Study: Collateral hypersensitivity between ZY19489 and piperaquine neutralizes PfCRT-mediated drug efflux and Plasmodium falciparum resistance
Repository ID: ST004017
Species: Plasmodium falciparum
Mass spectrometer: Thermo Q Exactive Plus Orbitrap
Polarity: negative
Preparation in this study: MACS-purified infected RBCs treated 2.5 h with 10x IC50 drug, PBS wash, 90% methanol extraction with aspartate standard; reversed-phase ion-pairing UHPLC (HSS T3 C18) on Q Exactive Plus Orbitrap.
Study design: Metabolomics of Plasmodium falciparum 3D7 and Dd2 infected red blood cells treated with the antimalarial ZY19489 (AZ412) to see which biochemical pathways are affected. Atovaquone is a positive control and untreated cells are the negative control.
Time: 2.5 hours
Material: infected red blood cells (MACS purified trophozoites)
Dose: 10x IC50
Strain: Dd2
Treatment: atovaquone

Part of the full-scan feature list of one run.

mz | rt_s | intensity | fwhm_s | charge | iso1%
264.985 | 944 | 9.4e4 | 3 | - | -
508.977 | 944 | 9.4e4 | 7 | 1 | 13
504.944 | 945 | 2.6e5 | 8 | - | -
523.168 | 945 | 8.9e4 | 6 | 1 | 26
350.180 | 946 | 1.1e5 | 6 | 1 | 12
771.949 | 949 | 6.2e5 | 8 | 1 | 18
744.085 | 949 | 3.6e5 | 5 | 1 | 22
547.733 | 949 | 1.5e5 | 6 | 2 | 58
784.151 | 949 | 1.3e5 | 6 | 1 | 31
357.276 | 949 | 9.5e4 | 14 | 1 | 25
314.234 | 949 | 8.5e4 | 8 | 1 | 25
703.935 | 950 | 1.2e5 | 11 | - | -
505.961 | 950 | 9.5e4 | 6 | - | -
506.981 | 950 | 1.4e5 | 5 | - | -
524.961 | 951 | 4.6e5 | 6 | 1 | 9
778.460 | 951 | 2.2e5 | 5 | 1 | 15
525.462 | 951 | 1.1e5 | 6 | 2 | 35
603.956 | 952 | 6.1e5 | 7 | 1 | 13
646.882 | 952 | 1.4e5 | 6 | 1 | 14
778.962 | 952 | 9.6e4 | 5 | - | -
621.930 | 952 | 9.5e4 | 8 | 1 | 12
426.023 | 952 | 8.5e4 | 7 | - | -
418.245 | 952 | 7.0e4 | 6 | 1 | 23
513.973 | 953 | 8.2e4 | 8 | 1 | 16
987.978 | 953 | 7.4e4 | 5 | 1 | 24
734.865 | 954 | 4.2e5 | 8 | 1 | 15
620.427 | 954 | 2.1e5 | 6 | 1 | 16
506.071 | 954 | 1.4e5 | 7 | 1 | 14
505.903 | 954 | 1.2e5 | 4 | 1 | 12
532.443 | 954 | 7.9e4 | 10 | 2 | 41
300.255 | 954 | 1.8e5 | 23 | 1 | 17
293.140 | 954 | 1.0e5 | 6 | 1 | 15
366.929 | 955 | 1.4e5 | 8 | - | -
313.130 | 956 | 1.8e5 | 8 | - | -
373.151 | 956 | 1.7e5 | 7 | 1 | 19
411.396 | 956 | 8.8e4 | 13 | 1 | 27
392.264 | 960 | 2.2e5 | 7 | 1 | 14
391.268 | 960 | 1.0e5 | 7 | 1 | 15
415.355 | 961 | 2.4e5 | 15 | 1 | 25
361.271 | 964 | 4.0e5 | 11 | 1 | 21
